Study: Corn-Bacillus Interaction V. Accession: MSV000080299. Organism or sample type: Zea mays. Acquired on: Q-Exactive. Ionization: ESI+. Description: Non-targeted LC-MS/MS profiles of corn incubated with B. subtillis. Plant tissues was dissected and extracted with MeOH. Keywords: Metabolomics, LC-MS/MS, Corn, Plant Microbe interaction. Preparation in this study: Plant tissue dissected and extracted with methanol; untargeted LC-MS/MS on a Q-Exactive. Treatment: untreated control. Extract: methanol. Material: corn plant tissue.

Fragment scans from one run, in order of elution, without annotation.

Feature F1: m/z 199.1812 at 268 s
over 33%: 100.0757,128.9507,131.9743,146.9613,158.9617,199.1803. 8 to 33%: 88.9694,125.0027,125.9624,135.9454,140.0705,141.0758,149.9868,153.9560,158.0048,158.1559,159.9712,176.9744.

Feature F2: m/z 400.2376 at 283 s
over 33%: 293.1784,311.1885,400.2373. 8 to 33%: 130.0187,148.0300,294.1868,312.1925,354.2399. up to 8%: 95.0862,101.0603,111.0449,129.0559,131.0025,281.1816,324.2245,329.2042.

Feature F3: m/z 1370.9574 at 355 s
over 33%: 439.2032,495.2658,551.3283,607.3912,663.4538. 8 to 33%: 383.1407,440.2071,496.2691,552.3320,608.3948,664.4573. up to 8%: 95.0855,327.0782,384.1440,573.4886,575.5023,665.4597,708.5117.

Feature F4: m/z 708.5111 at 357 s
over 33%: 439.2033,495.2660,496.2691,551.3286,607.3913,663.4539. 8 to 33%: 134.9818,327.0779,383.1409,384.1442,440.2066,497.2723,552.3320,597.4857,608.3948,664.4575. up to 8%: 609.3979,665.4608.

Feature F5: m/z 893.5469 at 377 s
over 33%: 539.2417,540.2443. 8 to 33%: 893.5524. up to 8%: 510.2122,539.1661,541.2584,615.2580.

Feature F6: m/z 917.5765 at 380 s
over 33%: 465.2270,503.2451,504.2482,565.2449,579.2610,580.2648,639.2808,640.2849,917.5739. 8 to 33%: 480.2564,521.2534,522.2647,547.2424,551.2682,552.2739,553.2856,566.2459,607.2666.

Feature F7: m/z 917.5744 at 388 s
over 33%: 503.2442,504.2484,565.2446,579.2599,580.2657,639.2816,640.2850,917.5732. 8 to 33%: 465.2277,479.2526,480.2582,521.2525,547.2450,552.2739,566.2480,607.2544,885.5708,886.5741.

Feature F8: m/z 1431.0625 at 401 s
over 33%: 533.2546,534.2578,593.2755,594.2783,871.5734,872.5771. 8 to 33%: 592.2689,873.5795. up to 8%: 459.2267,460.2331,461.2392,519.2484,535.2701,595.2825.

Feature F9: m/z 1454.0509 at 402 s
over 33%: 539.2414,540.2451. 8 to 33%: 893.5560,894.5588. up to 8%: 539.1663,541.2496,615.2529,616.2717,895.5755.

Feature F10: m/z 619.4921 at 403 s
over 33%: 195.0992,335.2189,619.4917. 8 to 33%: 235.1345,336.2235. up to 8%: 81.0707,196.1047,306.0594,356.6754.

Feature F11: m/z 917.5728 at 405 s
over 33%: 503.2446,504.2462,565.2443,579.2599,580.2635,607.2531,639.2810,640.2842,885.5531,886.5519,917.5744. 8 to 33%: 465.2291,521.2505,547.2344,552.2740,566.2459,606.2463,608.2599.

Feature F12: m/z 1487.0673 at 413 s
over 33%: 539.2414,540.2447. 8 to 33%: 541.2489,893.5557,894.5574. up to 8%: 615.2571,895.5593.

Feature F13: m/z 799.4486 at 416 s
over 33%: 731.4611,732.4650. 8 to 33%: 80.0550,102.0687,117.0922,124.0820,133.0877,156.9639,184.0760,262.2572,301.2158,451.2281,475.2184,733.4827. up to 8%: 146.0950,190.1215,325.2144,453.2435.
